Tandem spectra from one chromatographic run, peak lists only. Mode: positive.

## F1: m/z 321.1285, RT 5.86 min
303.063[100%]
304.076[38%]
275.150[33%]
209.028[24%]
251.177[22%]
211.016[20%]
311.983[19%]
291.154[15%]
312.774[13%]
261.206[10%]
293.182[10%]
285.284[9%]
227.067[8%]
279.188[6%]

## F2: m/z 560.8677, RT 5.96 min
158.895[100%]
543.241[71%]
542.519[33%]
544.114[31%]
424.845[25%]
447.097[23%]
531.265[19%]
551.591[19%]
466.881[16%]
489.135[13%]
516.363[12%]
519.840[10%]
517.321[10%]
501.201[8%]

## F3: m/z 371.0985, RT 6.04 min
355.078[100%]
353.190[14%]
259.164[12%]
354.156[8%]
147.056[6%]
128.988[5%]
362.163[5%]
241.211[4%]
271.197[4%]
257.134[3%]
341.110[2%]

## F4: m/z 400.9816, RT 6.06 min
383.163[100%]
384.201[41%]
371.223[23%]
382.159[23%]
359.997[20%]
385.940[19%]
327.164[16%]
300.195[14%]
287.122[13%]
341.063[13%]
391.863[12%]
306.962[11%]
360.883[9%]
301.245[9%]

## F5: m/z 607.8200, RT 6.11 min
590.725[100%]
591.392[20%]
589.356[10%]
494.062[5%]
598.879[5%]
572.430[4%]
566.894[3%]
573.388[3%]
493.132[3%]
513.817[3%]
514.846[2%]
564.252[2%]
571.310[2%]
563.302[2%]

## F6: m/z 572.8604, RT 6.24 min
555.114[100%]
555.955[44%]
554.295[36%]
564.298[23%]
459.084[23%]
531.865[22%]
478.946[19%]
529.340[13%]
543.058[12%]
528.441[11%]
563.474[11%]
512.615[9%]
531.036[9%]
537.324[7%]

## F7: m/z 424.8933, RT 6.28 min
158.903[100%]
407.099[33%]
406.118[10%]
407.974[8%]
330.974[8%]
415.975[6%]
384.002[6%]
311.020[5%]
310.160[4%]
364.790[4%]
395.162[3%]
379.186[2%]
389.156[2%]
309.144[2%]

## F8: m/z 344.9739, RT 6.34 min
327.100[100%]
326.139[19%]
328.147[16%]
328.926[16%]
250.899[10%]
285.145[6%]
303.145[5%]
299.092[5%]
301.024[4%]
308.249[3%]
315.090[3%]
317.084[3%]
309.185[3%]
283.180[2%]

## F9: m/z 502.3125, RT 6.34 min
291.937[100%]
158.963[97%]
133.085[84%]
385.923[74%]
121.027[73%]
290.938[61%]
385.877[60%]
119.084[56%]
123.081[56%]
198.877[51%]
136.173[49%]
366.877[49%]
248.099[47%]
380.910[46%]

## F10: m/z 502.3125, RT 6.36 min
485.115[100%]
460.893[62%]
461.893[51%]
484.132[44%]
361.232[30%]
493.778[20%]
485.947[16%]
459.227[11%]
407.968[10%]
478.976[9%]
460.028[9%]
442.169[9%]
479.964[7%]
458.147[6%]

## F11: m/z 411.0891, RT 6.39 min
393.104[100%]
394.033[43%]
297.053[37%]
369.292[25%]
369.974[17%]
383.218[15%]
404.116[15%]
350.975[13%]
367.119[12%]
365.266[10%]
402.738[10%]
278.978[10%]
317.031[10%]
401.684[9%]

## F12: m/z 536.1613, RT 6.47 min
299.059[100%]
281.049[67%]
149.044[45%]
415.033[36%]
344.973[25%]
359.026[16%]
167.054[13%]
223.062[10%]
221.082[10%]
520.914[8%]
341.015[8%]
239.093[5%]
395.855[4%]
326.963[4%]

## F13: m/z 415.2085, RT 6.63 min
119.044[100%]
295.067[27%]
397.127[13%]
277.037[9%]
126.964[7%]
133.071[5%]
398.076[4%]
279.067[4%]
91.033[3%]
247.053[3%]
259.075[2%]
406.099[2%]

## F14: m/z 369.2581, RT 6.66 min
299.100[100%]
255.097[90%]
209.016[24%]
195.052[22%]
351.154[20%]
165.020[19%]
277.217[7%]
247.100[7%]
323.147[6%]
241.007[6%]
327.079[5%]
352.098[4%]
309.124[3%]
275.076[3%]

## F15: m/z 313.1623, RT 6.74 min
195.096[100%]
295.080[74%]
255.111[15%]
296.099[9%]
271.181[8%]
267.252[8%]
253.089[7%]
237.202[5%]
285.191[4%]
205.112[4%]
257.137[4%]
239.241[4%]
269.203[3%]
225.120[3%]

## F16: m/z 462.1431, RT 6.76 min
445.070[100%]
444.085[65%]
427.166[32%]
367.983[16%]
453.084[13%]
420.819[12%]
348.054[9%]
445.878[8%]
432.221[6%]
453.812[5%]
402.143[4%]
403.036[4%]
418.175[4%]
404.285[3%]

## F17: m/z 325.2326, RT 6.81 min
255.112[100%]
211.100[34%]
307.136[11%]
209.041[11%]
165.035[7%]
279.151[6%]
233.147[4%]
308.098[3%]
269.152[2%]
290.224[2%]
151.054[2%]
284.078[2%]

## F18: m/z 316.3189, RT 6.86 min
299.122[100%]
298.133[73%]
214.021[27%]
211.203[25%]
195.178[22%]
270.228[11%]
281.262[9%]
226.146[8%]
288.191[7%]
300.044[7%]
255.180[7%]
271.317[6%]
286.042[6%]
106.128[6%]

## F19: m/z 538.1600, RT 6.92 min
301.056[100%]
299.059[80%]
149.044[67%]
283.046[66%]
460.947[58%]
417.031[58%]
281.049[58%]
521.914[48%]
300.060[37%]
346.971[31%]
282.049[30%]
522.912[30%]
520.020[25%]
167.054[20%]

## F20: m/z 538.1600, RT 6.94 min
521.092[100%]
505.103[33%]
520.049[27%]
496.811[12%]
282.987[8%]
280.975[8%]
477.796[7%]
497.910[5%]
282.015[5%]
521.925[4%]
538.155[4%]
529.053[3%]
514.783[2%]
424.146[2%]

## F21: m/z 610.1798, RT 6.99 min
355.067[100%]
285.007[33%]
221.082[26%]
299.059[19%]
239.093[16%]
149.044[13%]
281.049[12%]
400.981[11%]
415.033[8%]
344.973[6%]
418.992[5%]
167.054[4%]
91.057[4%]
425.326[3%]

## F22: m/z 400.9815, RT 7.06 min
383.236[100%]
371.226[32%]
384.157[22%]
385.948[16%]
355.190[15%]
365.301[14%]
382.227[12%]
299.133[12%]
311.332[11%]
287.037[10%]
331.129[10%]
300.141[9%]
213.122[8%]
283.232[7%]

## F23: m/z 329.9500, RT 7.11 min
312.094[100%]
311.167[83%]
313.150[54%]
288.847[28%]
254.022[13%]
215.189[10%]
284.097[7%]
269.247[7%]
295.124[7%]
294.352[6%]
255.172[6%]
271.213[6%]
229.177[6%]
253.304[5%]

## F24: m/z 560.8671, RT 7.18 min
543.243[100%]
158.944[90%]
542.495[58%]
544.121[47%]
531.364[32%]
466.858[24%]
517.451[23%]
425.026[20%]
551.616[19%]
447.137[16%]
525.144[15%]
449.032[13%]
501.397[13%]
516.552[11%]

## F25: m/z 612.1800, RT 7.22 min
357.065[100%]
355.067[73%]
356.068[41%]
285.008[39%]
221.083[34%]
299.060[24%]
149.044[24%]
301.057[20%]
287.003[20%]
223.080[14%]
402.980[13%]
281.048[13%]
420.989[13%]
239.092[11%]

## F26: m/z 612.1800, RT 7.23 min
357.058[100%]
355.051[49%]
594.418[48%]
356.038[46%]
595.249[27%]
600.794[15%]
497.988[15%]
570.874[11%]
595.997[10%]
579.061[9%]
577.247[8%]
568.269[6%]
603.159[6%]
283.078[5%]

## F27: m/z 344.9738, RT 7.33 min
327.097[100%]
328.167[15%]
329.086[13%]
326.142[12%]
309.078[7%]
233.043[6%]
285.215[5%]
299.213[5%]
314.969[5%]
317.131[4%]
213.083[4%]
289.219[3%]
301.258[3%]
336.370[3%]

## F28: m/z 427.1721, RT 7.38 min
409.160[100%]
263.061[62%]
131.006[40%]
281.099[37%]
133.001[23%]
293.032[17%]
279.116[16%]
277.133[15%]
410.144[14%]
383.133[14%]
337.173[13%]
146.952[13%]
119.074[10%]
148.999[9%]

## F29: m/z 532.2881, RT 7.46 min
515.246[100%]
514.266[79%]
502.267[60%]
504.226[27%]
522.773[27%]
445.274[26%]
523.623[25%]
497.346[22%]
488.279[16%]
496.662[15%]
491.248[15%]
472.222[14%]
501.272[14%]
516.165[13%]

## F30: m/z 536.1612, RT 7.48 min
299.059[100%]
281.049[67%]
149.044[44%]
415.033[35%]
344.973[26%]
520.914[23%]
359.026[16%]
167.054[14%]
221.082[10%]
223.062[10%]
341.015[8%]
239.093[5%]
326.963[4%]
460.946[3%]

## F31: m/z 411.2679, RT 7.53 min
393.170[100%]
365.279[62%]
394.147[20%]
265.062[17%]
367.237[14%]
401.876[11%]
369.173[10%]
261.127[10%]
185.045[10%]
133.074[10%]
375.226[9%]
383.193[7%]
297.138[6%]
321.281[6%]

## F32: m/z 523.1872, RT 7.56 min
506.188[100%]
505.247[61%]
488.229[17%]
504.362[16%]
467.206[15%]
443.233[15%]
184.036[13%]
479.222[6%]
481.768[6%]
438.242[6%]
493.168[5%]
487.311[5%]
409.111[4%]
463.234[4%]

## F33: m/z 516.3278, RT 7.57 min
102.127[100%]
456.233[14%]
399.856[14%]
375.888[13%]
133.064[13%]
400.852[10%]
487.106[10%]
357.408[9%]
494.839[8%]
302.896[7%]
383.090[7%]
227.021[7%]
240.808[7%]
219.149[6%]

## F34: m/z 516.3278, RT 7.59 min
498.376[100%]
499.237[94%]
474.831[71%]
481.219[36%]
507.956[31%]
486.397[21%]
506.978[21%]
475.896[18%]
460.243[17%]
499.929[14%]
434.939[13%]
472.209[13%]
375.238[12%]
473.216[11%]

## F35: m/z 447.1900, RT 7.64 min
431.064[100%]
429.209[84%]
430.142[24%]
119.065[20%]
417.219[11%]
438.136[11%]
411.128[10%]
401.253[8%]
174.890[8%]
403.126[7%]
120.073[6%]
439.008[6%]
387.123[6%]
313.154[6%]

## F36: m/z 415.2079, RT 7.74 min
119.034[100%]
295.050[30%]
397.185[24%]
277.067[10%]
126.973[8%]
227.060[6%]
132.997[6%]
398.168[5%]
279.062[4%]
247.043[4%]
91.016[3%]
116.990[2%]
259.061[2%]
379.258[2%]

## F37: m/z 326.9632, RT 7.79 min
309.130[100%]
250.982[53%]
281.121[17%]
257.077[12%]
233.172[10%]
308.173[8%]
269.138[7%]
267.206[7%]
297.036[7%]
133.072[6%]
271.132[6%]
256.144[5%]
310.207[4%]
291.221[4%]

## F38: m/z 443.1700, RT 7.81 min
133.064[100%]
119.085[63%]
383.213[51%]
158.963[37%]
413.223[14%]
147.043[11%]
163.038[10%]
149.059[8%]
105.069[5%]
233.149[5%]
111.043[5%]
396.856[4%]
245.149[4%]
129.054[4%]

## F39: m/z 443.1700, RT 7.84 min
425.129[100%]
413.189[49%]
119.038[43%]
293.069[24%]
158.893[19%]
133.025[16%]
309.158[15%]
279.080[15%]
383.270[14%]
426.223[11%]
401.942[5%]
434.841[5%]
397.121[4%]
323.144[4%]

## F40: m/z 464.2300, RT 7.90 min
404.937[100%]
339.266[71%]
446.001[40%]
321.253[34%]
208.061[34%]
215.177[27%]
126.021[26%]
386.035[24%]
133.085[24%]
292.299[21%]
201.161[18%]
360.916[16%]
421.967[15%]
338.799[15%]

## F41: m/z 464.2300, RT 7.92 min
446.155[100%]
447.120[95%]
339.306[34%]
429.236[17%]
455.540[15%]
408.289[10%]
418.220[9%]
422.153[8%]
403.879[7%]
447.911[7%]
382.205[6%]
321.202[6%]
420.250[6%]
350.010[5%]

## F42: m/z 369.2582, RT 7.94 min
299.118[100%]
351.168[98%]
255.122[77%]
209.101[26%]
165.126[23%]
352.244[22%]
323.174[21%]
195.094[20%]
133.068[20%]
327.226[17%]
293.188[14%]
309.223[11%]
313.230[10%]
295.150[10%]

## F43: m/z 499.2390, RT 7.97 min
431.171[100%]
481.096[78%]
482.048[32%]
443.271[16%]
469.212[15%]
489.930[11%]
191.061[10%]
209.057[10%]
453.150[9%]
291.129[8%]
439.267[8%]
385.116[8%]
463.254[7%]
455.210[6%]

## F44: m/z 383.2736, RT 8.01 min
269.178[100%]
313.156[44%]
165.070[28%]
209.081[23%]
247.160[12%]
337.233[5%]
365.193[5%]
313.773[3%]
291.207[2%]

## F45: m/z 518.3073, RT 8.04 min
501.190[100%]
442.167[74%]
500.208[70%]
431.217[33%]
509.581[29%]
483.228[27%]
377.240[17%]
455.219[16%]
477.918[12%]
488.471[12%]
476.961[11%]
472.181[10%]
508.551[9%]
487.816[8%]

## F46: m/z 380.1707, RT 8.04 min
299.014[100%]
265.175[48%]
309.201[40%]
242.953[21%]
180.979[21%]
310.202[13%]
198.963[12%]
266.178[11%]
255.025[10%]
139.073[9%]
198.988[9%]
107.966[9%]
229.952[8%]
221.150[8%]

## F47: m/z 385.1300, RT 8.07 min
165.087[100%]
166.091[42%]
270.173[37%]
269.170[22%]
209.113[12%]
220.971[11%]
210.117[9%]
248.168[8%]
166.080[7%]
314.199[5%]
338.235[5%]
181.118[4%]
247.165[4%]
202.961[4%]

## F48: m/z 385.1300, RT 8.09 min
302.975[100%]
270.123[19%]
220.904[12%]
314.128[11%]
269.114[10%]
367.158[6%]
165.031[6%]
210.041[4%]
313.097[4%]
166.040[4%]
209.032[4%]
271.072[3%]
248.098[3%]

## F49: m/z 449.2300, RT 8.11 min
432.141[100%]
431.161[65%]
393.066[57%]
315.126[19%]
433.035[17%]
389.230[14%]
419.163[10%]
403.121[9%]
413.238[8%]
440.431[8%]
401.155[5%]
279.100[5%]
417.235[5%]
414.281[5%]

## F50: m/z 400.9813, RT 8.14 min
319.003[100%]
383.200[62%]
369.046[22%]
331.150[15%]
265.113[13%]
385.995[13%]
371.237[12%]
384.178[11%]
382.338[11%]
355.280[9%]
365.327[9%]
336.901[9%]
281.146[8%]
236.997[6%]

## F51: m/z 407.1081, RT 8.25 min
325.030[100%]
242.953[63%]
407.108[63%]
198.963[27%]
281.041[7%]

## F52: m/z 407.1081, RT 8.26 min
325.003[100%]
389.098[52%]
390.180[13%]
398.441[8%]
371.247[7%]
363.253[6%]
379.163[5%]
361.246[5%]
242.876[5%]
351.120[5%]
347.237[4%]
337.212[4%]
349.225[3%]
375.190[3%]

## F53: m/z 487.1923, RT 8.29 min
119.028[100%]
469.175[48%]
470.190[12%]
478.678[8%]
443.194[7%]
441.283[5%]
251.184[5%]
381.308[5%]
457.167[5%]
351.114[5%]
367.079[4%]
303.235[4%]
417.283[4%]
427.193[3%]

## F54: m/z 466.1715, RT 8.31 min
294.313[100%]
393.083[57%]
312.324[46%]
448.315[15%]
337.019[11%]
392.288[10%]
406.939[10%]
184.951[6%]
291.940[5%]
449.336[5%]
352.670[5%]
319.708[5%]
448.126[5%]
300.142[5%]

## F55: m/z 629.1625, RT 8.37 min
181.024[100%]
393.083[92%]
337.021[69%]
493.108[25%]
151.014[14%]
313.117[14%]
369.179[9%]
573.099[9%]
95.085[5%]
260.990[5%]
313.021[4%]
98.983[4%]
93.069[3%]
147.116[3%]

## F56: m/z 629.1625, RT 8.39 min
573.105[100%]
393.048[23%]
341.354[19%]
342.272[15%]
493.097[15%]
611.306[11%]
449.119[7%]
612.260[7%]
574.058[7%]
343.329[3%]
610.561[3%]
345.203[2%]
515.058[2%]

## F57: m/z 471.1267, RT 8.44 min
453.212[100%]
441.212[56%]
401.223[32%]
454.182[26%]
371.207[19%]
411.222[16%]
119.040[12%]
462.544[11%]
221.198[10%]
425.268[9%]
427.232[9%]
443.100[9%]
452.401[8%]
415.191[8%]

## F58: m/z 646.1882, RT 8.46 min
629.191[100%]
611.374[24%]
628.364[22%]
637.438[7%]
627.457[6%]
593.314[5%]
583.277[5%]
610.404[5%]
636.740[4%]
630.049[3%]
602.353[3%]
461.278[3%]
555.372[3%]
638.121[3%]

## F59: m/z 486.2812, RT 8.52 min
119.085[100%]
102.127[72%]
263.043[66%]
372.229[56%]
261.126[46%]
462.924[42%]
408.216[40%]
470.526[37%]
441.704[36%]
233.149[36%]
233.866[35%]
420.494[34%]
112.840[34%]
346.302[33%]

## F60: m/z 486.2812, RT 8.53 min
468.203[100%]
469.166[95%]
477.137[21%]
451.217[19%]
477.975[17%]
399.187[13%]
440.211[12%]
413.204[11%]
372.217[10%]
386.209[8%]
445.026[8%]
392.170[7%]
416.292[7%]
412.239[7%]

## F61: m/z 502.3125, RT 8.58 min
484.267[100%]
485.253[91%]
361.248[45%]
472.283[40%]
467.198[20%]
429.209[18%]
493.104[18%]
494.092[15%]
442.340[13%]
426.231[12%]
459.323[10%]
456.264[9%]
461.037[8%]
309.148[7%]

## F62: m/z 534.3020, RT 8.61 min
517.187[100%]
516.229[77%]
499.182[27%]
525.587[19%]
393.335[10%]
524.938[10%]
489.267[9%]
504.155[8%]
490.210[8%]
515.429[8%]
498.318[7%]
522.351[7%]
511.049[7%]
492.953[7%]

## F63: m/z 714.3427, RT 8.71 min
697.332[100%]
696.577[13%]
563.257[11%]
679.390[5%]
616.438[2%]

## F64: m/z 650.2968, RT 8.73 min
633.267[100%]
632.257[100%]
615.224[97%]
650.297[63%]
606.357[26%]
569.309[24%]
587.275[23%]
439.201[21%]
465.422[20%]
641.127[18%]
634.252[16%]
605.348[14%]
559.227[12%]
552.443[11%]

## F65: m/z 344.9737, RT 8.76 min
327.138[100%]
328.123[14%]
326.233[14%]
285.082[12%]
309.083[11%]
273.103[11%]
328.995[10%]
299.119[10%]
289.166[9%]
301.165[8%]
317.085[7%]
245.086[6%]
315.040[5%]
233.166[5%]

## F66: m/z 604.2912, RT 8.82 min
569.230[100%]
513.192[63%]
587.282[55%]
531.179[20%]
485.181[12%]
586.361[10%]
469.229[8%]
543.308[7%]
569.862[6%]
467.206[5%]
487.245[5%]
265.260[4%]
525.255[4%]
375.174[3%]

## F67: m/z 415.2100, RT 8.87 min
119.036[100%]
295.059[28%]
397.109[22%]
398.117[14%]
277.059[8%]
127.001[7%]
132.990[6%]
279.066[4%]
91.052[3%]
247.041[3%]
230.076[2%]
229.036[2%]
326.954[2%]
259.084[2%]

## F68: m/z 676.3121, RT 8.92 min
659.304[100%]
658.201[89%]
641.301[60%]
603.205[34%]
615.528[12%]
541.340[11%]
632.382[9%]
630.218[9%]
640.301[8%]
585.246[8%]
184.003[8%]
648.349[7%]
613.120[7%]
557.248[7%]

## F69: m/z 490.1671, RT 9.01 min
472.188[100%]
119.029[86%]
396.104[41%]
473.185[37%]
444.157[28%]
427.137[27%]
413.178[25%]
132.982[24%]
340.069[17%]
481.199[13%]
455.187[13%]
265.078[12%]
148.969[11%]
279.134[11%]

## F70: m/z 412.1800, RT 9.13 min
395.159[100%]
227.033[76%]
209.070[19%]
394.342[17%]
133.004[8%]
244.060[5%]
134.003[4%]
243.075[3%]
318.117[2%]
262.041[2%]

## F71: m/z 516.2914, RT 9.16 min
498.231[100%]
499.217[100%]
481.154[45%]
460.304[30%]
473.260[19%]
507.409[18%]
429.248[14%]
456.143[13%]
375.194[12%]
459.318[12%]
497.455[12%]
480.465[12%]
486.249[11%]
470.335[10%]

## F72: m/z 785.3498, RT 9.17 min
785.349[100%]
184.072[37%]
599.262[22%]
413.175[19%]
541.221[17%]
453.206[13%]
581.253[13%]
207.996[13%]
355.134[10%]
395.163[10%]
639.296[9%]
245.139[2%]
234.113[2%]
121.027[2%]

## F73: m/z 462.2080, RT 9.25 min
445.161[100%]
444.165[33%]
427.150[7%]
416.276[4%]
418.194[4%]
453.223[3%]
431.356[3%]
328.141[3%]
453.901[3%]
380.046[3%]
368.114[2%]
279.144[2%]
402.242[2%]
420.169[2%]

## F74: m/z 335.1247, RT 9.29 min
241.050[100%]
317.137[29%]
265.160[13%]
289.154[5%]
213.063[5%]
318.105[4%]
307.203[4%]
299.181[3%]
106.990[3%]
233.115[3%]
291.198[2%]
261.136[2%]
275.223[2%]
260.121[2%]

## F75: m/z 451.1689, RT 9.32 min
433.221[100%]
395.118[76%]
242.097[67%]
434.239[45%]
387.160[32%]
173.091[21%]
301.129[15%]
415.233[11%]
432.200[9%]
357.130[8%]
416.223[8%]
225.182[8%]
443.020[8%]
377.365[7%]

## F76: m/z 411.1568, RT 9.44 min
133.021[100%]
243.062[79%]
393.203[72%]
317.092[40%]
293.131[31%]
355.148[29%]
237.085[23%]
261.071[23%]
277.129[15%]
265.105[14%]
111.011[11%]
305.093[11%]
394.207[10%]
210.152[9%]

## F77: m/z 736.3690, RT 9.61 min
201.110[100%]
187.095[89%]
373.181[51%]
387.198[50%]
184.072[37%]
169.084[20%]
227.126[18%]
111.043[16%]
245.137[7%]
143.069[6%]
699.956[6%]
185.076[6%]
559.261[5%]
123.115[5%]

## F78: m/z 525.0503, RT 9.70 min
507.246[100%]
508.203[44%]
506.274[36%]
433.004[17%]
479.259[13%]
516.426[13%]
469.154[10%]
481.245[9%]
465.245[9%]
495.260[9%]
453.203[8%]
490.223[8%]
493.235[8%]
489.246[7%]

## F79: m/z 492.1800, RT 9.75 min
475.219[100%]
474.216[70%]
483.392[58%]
457.221[25%]
446.216[18%]
398.200[18%]
358.130[15%]
476.090[15%]
429.185[12%]
297.104[12%]
119.079[12%]
134.996[10%]
415.234[9%]
436.293[6%]

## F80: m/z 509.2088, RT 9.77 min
492.168[100%]
491.280[60%]
381.158[55%]
453.185[25%]
474.178[23%]
300.217[11%]
411.252[8%]
463.245[7%]
424.203[7%]
297.069[6%]
481.214[5%]
382.166[5%]
422.216[5%]
293.175[5%]

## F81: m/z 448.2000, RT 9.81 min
431.179[100%]
430.177[63%]
439.147[13%]
413.213[13%]
432.056[11%]
439.961[9%]
429.193[9%]
393.110[7%]
297.082[6%]
392.159[6%]
402.151[6%]
420.161[6%]
412.303[5%]
404.243[5%]

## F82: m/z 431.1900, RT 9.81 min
133.064[100%]
119.085[63%]
134.067[61%]
135.079[23%]
98.983[18%]
158.962[9%]
413.073[4%]
208.952[4%]
361.022[2%]
210.949[2%]
311.293[2%]
111.044[2%]
91.054[2%]

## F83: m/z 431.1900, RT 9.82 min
413.181[100%]
281.096[52%]
280.098[38%]
279.087[22%]
119.028[15%]
135.015[9%]
414.174[7%]
133.010[7%]
320.923[6%]
318.936[5%]
134.023[5%]
411.196[4%]
343.025[4%]
412.236[4%]

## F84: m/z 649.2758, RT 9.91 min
558.161[100%]
576.140[97%]
530.169[67%]
632.293[64%]
614.248[54%]
512.143[46%]
631.356[43%]
514.176[28%]
532.235[24%]
567.822[18%]
588.318[15%]
420.092[12%]
613.441[9%]
605.341[8%]

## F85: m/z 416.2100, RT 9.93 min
119.043[100%]
120.030[63%]
296.071[27%]
295.068[17%]
126.978[9%]
278.068[7%]
132.987[5%]
277.094[4%]
280.081[4%]
91.037[4%]
133.988[3%]
398.179[3%]
127.958[3%]
248.067[3%]

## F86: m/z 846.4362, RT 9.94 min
415.195[100%]
661.697[53%]
432.211[52%]
829.354[35%]
828.462[18%]
748.561[15%]
586.577[14%]
459.407[10%]
645.757[9%]
755.256[8%]
811.449[8%]
745.525[7%]
780.328[6%]
508.322[6%]

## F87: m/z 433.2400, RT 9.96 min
416.177[100%]
415.179[48%]
320.910[15%]
236.037[12%]
322.708[11%]
234.991[8%]
377.146[7%]
387.161[5%]
373.116[5%]
363.260[5%]
397.217[4%]
405.231[4%]
389.265[4%]
359.106[4%]

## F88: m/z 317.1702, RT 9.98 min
299.139[100%]
271.110[34%]
279.161[27%]
261.073[17%]
289.092[13%]
281.211[9%]
275.228[5%]
211.142[4%]
273.211[4%]
198.207[4%]
257.173[4%]
247.066[4%]
300.195[3%]
243.133[3%]

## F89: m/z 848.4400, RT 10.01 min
649.631[100%]
848.433[73%]
830.391[60%]
663.577[59%]
831.451[59%]
785.385[33%]
747.454[29%]
813.484[27%]
433.273[22%]
588.617[17%]
715.331[16%]
417.170[16%]
767.379[15%]
415.316[15%]

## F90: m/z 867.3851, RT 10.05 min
437.186[100%]
849.474[13%]
453.206[8%]
850.470[7%]
607.552[7%]
585.615[6%]
682.624[4%]
832.483[4%]
831.533[3%]
807.575[2%]
668.660[2%]
283.016[2%]
848.838[2%]

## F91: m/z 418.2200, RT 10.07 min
120.037[100%]
119.044[99%]
400.198[39%]
401.186[35%]
121.026[30%]
297.102[28%]
298.089[28%]
399.243[10%]
296.075[9%]
280.122[8%]
127.055[8%]
279.137[7%]
133.969[6%]
122.024[6%]

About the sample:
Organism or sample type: Homo sapiens
Mass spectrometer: LTQ Orbitrap Velos
Preparation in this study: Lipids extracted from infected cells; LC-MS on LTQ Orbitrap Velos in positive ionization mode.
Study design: Lipidomics of human 2B4 cells mock-infected or infected with icSARS-CoV or the icSARS-CoV delta ORF6 mutant at MOI 5. Cells were harvested over a time course from 0 to 72 h post-infection, with replicates per group.
Run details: dose: MOI 5; material: cells; method: lipidomics, positive ionization, LTQ Orbitrap Velos; strain: 2B4; treatment: icSARS-CoV infection; time: 24 h post-infection
Dataset: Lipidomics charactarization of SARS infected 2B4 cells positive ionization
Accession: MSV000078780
